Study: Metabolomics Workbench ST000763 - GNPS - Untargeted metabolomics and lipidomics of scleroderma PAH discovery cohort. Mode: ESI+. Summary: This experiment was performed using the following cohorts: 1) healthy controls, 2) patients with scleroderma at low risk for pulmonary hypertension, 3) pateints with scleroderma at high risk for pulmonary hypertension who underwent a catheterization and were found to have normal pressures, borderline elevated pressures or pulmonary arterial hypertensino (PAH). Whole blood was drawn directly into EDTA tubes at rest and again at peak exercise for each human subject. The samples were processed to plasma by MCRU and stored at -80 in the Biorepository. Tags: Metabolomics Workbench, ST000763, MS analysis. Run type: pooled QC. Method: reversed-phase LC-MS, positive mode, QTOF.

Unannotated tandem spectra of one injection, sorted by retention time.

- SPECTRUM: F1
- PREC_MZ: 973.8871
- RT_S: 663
1) 59.063   1
2) 575.509   2
3) 576.501   1
4) 601.513   2
5) 602.520   2
6) 603.532   3
7) 604.528   4
8) 604.549   1
9) 673.610   5
10) 674.613   13
11) 675.621   2
12) 676.626   3
13) 699.627   1
14) 700.625   1
15) 702.633   1
16) 872.768   1
17) 937.826   1
18) 956.841   1
19) 956.873   1
20) 956.901   1
21) 973.883   100
//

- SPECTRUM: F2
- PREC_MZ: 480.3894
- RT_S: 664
1) 88.079   6
2) 88.113   100
3) 89.116   46
4) 297.082   8
5) 372.970   6
6) 480.392   95
//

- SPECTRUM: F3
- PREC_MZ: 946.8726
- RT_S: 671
1) 88.113   1
2) 369.352   3
3) 549.484   1
4) 575.498   2
5) 577.517   7
6) 578.518   1
7) 579.524   1
8) 605.553   3
9) 645.579   3
10) 647.591   10
11) 648.575   1
12) 649.591   23
13) 672.612   1
14) 673.611   10
15) 675.622   1
16) 689.640   1
17) 929.830   1
18) 929.869   1
19) 946.869   100
//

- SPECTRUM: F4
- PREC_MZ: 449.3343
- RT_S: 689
1) 59.064   50
2) 88.115   4
3) 127.091   2
4) 263.116   3
5) 323.022   2
6) 327.988   2
7) 328.956   3
8) 328.994   2
9) 350.207   2
10) 350.336   5
11) 362.217   3
12) 366.178   9
13) 366.211   6
14) 366.258   2
15) 379.911   3
16) 388.969   2
17) 388.989   2
18) 389.014   2
19) 389.281   2
20) 407.187   2
21) 431.345   2
22) 449.339   100
//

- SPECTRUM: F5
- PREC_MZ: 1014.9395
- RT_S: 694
1) 575.499   1
2) 601.512   20
3) 603.530   1
4) 629.550   1
5) 691.654   1
6) 713.635   1
7) 715.653   21
8) 717.670   19
9) 741.669   1
10) 997.907   3
11) 1014.934   100
//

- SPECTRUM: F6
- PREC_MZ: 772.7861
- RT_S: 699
1) 100.113   3
2) 125.135   2
3) 184.075   6
4) 279.235   5
5) 298.277   4
6) 475.522   39
7) 492.549   6
8) 571.613   3
9) 643.631   3
10) 755.762   78
11) 772.787   100
//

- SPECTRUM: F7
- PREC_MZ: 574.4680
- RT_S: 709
1) 59.063   20
2) 60.063   3
3) 88.114   5
4) 100.112   16
5) 101.118   4
6) 307.176   2
7) 327.244   2
8) 406.250   3
9) 413.271   7
10) 475.143   3
11) 475.306   3
12) 487.305   3
13) 491.244   2
14) 491.276   6
15) 513.186   4
16) 513.996   4
17) 514.188   14
18) 514.249   2
19) 514.354   2
20) 523.301   2
21) 557.411   2
22) 574.468   100
//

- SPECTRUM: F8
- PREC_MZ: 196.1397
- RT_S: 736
1) 69.962   14
2) 71.942   11
3) 112.051   21
4) 113.951   100
5) 137.108   6
6) 154.098   22
7) 154.977   96
//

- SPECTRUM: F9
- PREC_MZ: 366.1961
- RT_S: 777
1) 88.113   36
2) 181.064   3
3) 201.045   13
4) 223.107   5
5) 279.094   100
6) 366.200   37
//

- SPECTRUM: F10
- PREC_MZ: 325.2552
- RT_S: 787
1) 84.081   6
2) 88.113   100
3) 127.085   6
4) 139.011   4
5) 181.065   6
6) 182.056   4
7) 196.145   6
8) 208.170   5
9) 222.978   6
10) 223.110   20
11) 224.109   5
12) 224.137   7
13) 224.176   4
14) 238.155   18
15) 242.120   4
16) 242.187   14
17) 264.986   17
18) 265.150   7
19) 266.183   5
20) 283.171   12
21) 307.186   4
22) 308.256   5
//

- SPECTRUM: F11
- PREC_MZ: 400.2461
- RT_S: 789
1) 74.098   8
2) 88.077   10
3) 88.113   100
4) 339.974   4
5) 383.274   5
6) 400.251   60
//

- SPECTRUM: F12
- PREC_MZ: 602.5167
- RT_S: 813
1) 88.077   19
2) 88.114   100
3) 525.220   7
4) 537.235   3
5) 555.273   3
//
